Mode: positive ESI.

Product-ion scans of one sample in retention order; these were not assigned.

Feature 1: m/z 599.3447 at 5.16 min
89.061:20 109.101:14 125.094:29 133.083:27 145.105:15 163.146:17 227.127:96 283.153:22 355.211:19 397.216:23 439.235:22 453.243:16 581.340:31 582.346:21 583.301:17 596.311:57 597.322:100 599.340:41

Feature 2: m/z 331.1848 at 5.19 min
83.084:7 111.078:11 125.093:6 143.067:8 144.026:7 149.055:10 175.111:6 181.051:7 213.119:6 219.016:8 251.119:7 277.211:6 281.112:6 287.081:6 287.186:6 297.240:7 329.171:20 331.188:100

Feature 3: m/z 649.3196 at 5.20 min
109.098:7 125.095:6 171.100:7 177.106:10 184.072:10 245.140:5 249.111:10 249.148:7 335.185:8 335.218:9 337.223:5 425.254:7 461.217:5 463.246:6 646.372:8 647.302:9 647.403:15 649.322:100

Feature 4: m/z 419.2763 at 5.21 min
83.051:6 156.078:5 163.114:6 169.091:4 171.110:5 175.151:5 220.162:5 233.155:6 249.144:5 261.176:5 268.148:7 301.088:6 328.071:5 374.236:6 382.174:4 417.220:15 417.258:15 419.276:100

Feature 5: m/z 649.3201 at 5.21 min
89.065:4 99.082:3 101.058:4 151.076:3 153.087:3 177.113:4 232.132:4 249.150:3 253.125:3 335.150:7 335.216:3 380.214:3 476.237:4 646.397:10 647.337:10 647.407:16 647.725:7 649.319:100

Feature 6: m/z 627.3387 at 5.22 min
125.111:13 149.098:14 151.111:15 171.099:14 209.115:16 213.108:22 227.127:44 383.213:23 439.232:47 441.247:14 453.247:23 609.320:34 610.332:37 624.036:62 624.367:15 625.037:27 625.323:100 625.391:21

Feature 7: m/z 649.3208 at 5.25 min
125.130:4 145.097:4 170.115:5 177.036:4 184.069:5 217.124:4 250.098:3 333.207:3 336.223:4 404.217:4 461.218:7 508.792:4 531.329:4 646.441:4 647.285:6 647.361:9 647.406:16 649.321:100

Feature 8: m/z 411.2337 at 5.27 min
81.072:4 93.071:5 99.045:5 123.036:3 142.087:3 167.105:6 181.125:4 201.153:4 211.088:6 257.035:5 279.233:3 373.252:4 387.172:3 393.267:7 404.246:3 409.218:4 409.256:4 411.237:100

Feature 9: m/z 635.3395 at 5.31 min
171.099:7 189.101:8 245.135:7 301.217:6 317.213:14 318.217:6 319.224:13 367.137:6 411.237:6 415.249:7 447.234:7 475.233:7 632.334:13 632.415:7 632.481:7 633.361:32 633.417:13 635.339:100

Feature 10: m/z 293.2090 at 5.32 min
83.049:6 91.054:5 95.085:6 115.045:7 121.060:6 133.104:6 159.133:6 175.108:7 191.109:7 208.089:6 242.124:6 247.089:6 251.142:6 251.973:6 274.182:11 277.211:13 291.194:10 293.207:100

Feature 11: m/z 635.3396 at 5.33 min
131.069:4 133.088:4 155.105:4 179.099:5 227.127:6 247.131:4 249.109:16 250.112:5 317.210:9 319.219:4 409.220:6 447.241:10 475.233:4 632.355:7 632.454:4 633.357:13 633.430:7 635.341:100

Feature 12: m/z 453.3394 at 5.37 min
99.044:16 119.085:13 125.096:15 135.114:18 137.094:20 177.092:12 184.129:13 193.111:14 275.121:16 325.318:12 387.253:19 405.166:16 417.301:15 435.321:14 450.291:15 451.234:13 451.269:33 453.334:100

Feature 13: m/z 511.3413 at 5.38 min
89.060:3 109.099:3 139.051:3 139.111:6 145.099:3 183.136:4 184.076:4 203.105:3 213.110:4 278.180:3 342.190:3 458.365:3 493.324:3 495.323:3 508.311:3 509.283:5 509.326:7 511.340:100

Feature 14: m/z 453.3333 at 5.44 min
89.062:12 95.087:13 195.118:15 199.170:11 208.117:11 245.154:14 290.199:11 315.194:14 327.196:12 349.188:15 369.134:18 417.260:15 435.283:14 435.319:14 439.298:14 451.275:16 451.369:14 453.337:100

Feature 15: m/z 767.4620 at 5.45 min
171.102:8 227.125:6 287.184:4 349.246:4 351.212:5 429.215:5 437.219:4 455.220:4 511.340:14 512.340:6 579.358:11 661.338:4 764.447:5 764.481:5 764.535:4 765.385:17 765.440:23 767.459:100

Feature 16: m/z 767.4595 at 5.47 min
184.071:11 227.131:8 315.191:5 318.069:6 327.196:5 387.247:6 407.290:5 419.281:7 478.792:5 511.338:7 525.323:5 579.351:10 763.418:10 764.462:8 764.518:5 765.385:13 765.429:36 767.456:100

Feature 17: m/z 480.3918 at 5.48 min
104.107:7 198.124:6 199.170:10 200.104:17 201.095:7 240.265:7 281.294:7 282.299:6 291.189:6 350.317:47 351.323:11 352.318:7 368.324:6 477.279:6 477.315:7 478.310:7 478.407:10 480.391:100

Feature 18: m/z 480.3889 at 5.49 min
121.067:3 121.101:3 133.084:3 199.140:3 199.171:3 200.100:6 221.142:3 281.296:3 282.312:3 350.314:26 351.316:12 352.317:3 463.299:4 477.279:4 478.280:7 478.319:6 478.408:5 480.390:100

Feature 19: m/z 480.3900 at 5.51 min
133.104:4 137.094:8 176.125:4 199.170:6 200.103:14 279.108:4 350.318:60 351.319:19 368.331:4 425.320:4 439.415:4 444.318:6 463.282:4 477.281:13 477.324:6 478.333:5 478.410:15 480.390:100

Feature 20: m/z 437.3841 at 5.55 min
95.089:2 107.087:2 135.118:1 137.076:1 139.087:4 155.079:2 157.096:21 158.104:3 240.264:1 255.203:1 281.197:1 325.325:1 394.361:2 416.215:1 435.237:3 435.320:7 435.371:14 437.386:100

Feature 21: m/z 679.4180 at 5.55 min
89.062:2 137.097:3 159.122:3 184.074:4 227.128:3 245.132:2 249.112:2 265.182:2 335.229:3 477.297:3 491.313:10 493.271:2 641.396:2 661.380:2 661.441:2 677.360:11 677.401:13 679.419:100

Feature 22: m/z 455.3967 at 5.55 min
97.102:11 102.063:12 113.089:14 145.097:16 149.013:11 156.101:18 157.096:25 174.124:19 227.134:13 279.230:14 282.279:28 283.280:14 408.200:13 421.302:17 437.337:12 453.263:12 453.333:17 455.393:100

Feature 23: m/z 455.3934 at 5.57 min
113.069:12 123.118:16 141.093:14 157.095:30 174.127:14 206.106:12 213.163:15 222.126:13 282.281:93 283.283:40 285.175:14 335.199:15 411.048:12 435.317:14 437.391:15 453.275:17 453.336:13 455.395:100

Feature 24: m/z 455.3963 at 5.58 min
105.079:9 123.118:12 157.096:32 159.117:13 174.122:11 199.154:9 252.129:10 282.279:84 283.283:36 299.227:9 341.206:13 411.276:9 435.307:9 437.393:15 438.384:10 453.280:16 453.377:10 455.399:100

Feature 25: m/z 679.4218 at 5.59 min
184.072:8 275.110:4 329.206:5 335.229:5 387.219:4 415.224:5 427.321:4 454.237:4 485.315:4 491.312:14 515.335:4 548.386:4 661.429:7 676.392:5 676.438:4 677.360:43 677.498:4 679.417:100

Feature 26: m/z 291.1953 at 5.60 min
82.960:52 85.102:40 129.030:42 131.085:42 144.097:45 181.112:42 190.127:47 193.121:77 194.783:63 202.109:100 226.224:42 234.902:53 247.188:40 250.059:45 261.835:68 275.206:40 275.829:52 283.138:44

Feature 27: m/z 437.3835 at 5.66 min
125.094:3 127.075:2 153.089:1 157.097:23 158.103:2 176.089:1 200.143:1 203.075:1 243.163:1 271.197:2 323.323:2 325.323:6 326.328:2 350.315:2 435.267:3 435.373:3 435.745:2 437.386:100

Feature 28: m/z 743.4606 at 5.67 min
189.110:25 227.126:100 245.139:35 293.214:22 397.226:41 415.227:82 416.234:42 419.236:26 455.262:35 483.366:25 569.349:37 607.348:23 708.436:29 725.426:23 725.470:22 740.438:22 741.434:30 741.480:27

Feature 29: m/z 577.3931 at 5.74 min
85.101:5 109.073:4 133.102:4 146.111:4 159.110:5 162.177:5 177.106:7 179.106:8 227.130:8 275.129:5 275.141:6 275.200:5 352.251:4 521.341:6 557.352:6 575.309:11 575.361:16 577.390:100

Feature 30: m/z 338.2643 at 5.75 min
113.066:12 124.109:11 125.059:16 127.074:16 155.009:13 156.073:15 184.107:18 191.094:18 199.062:14 200.099:12 227.179:12 251.148:12 271.157:12 277.224:12 306.192:12 309.683:12 320.175:13 338.266:100
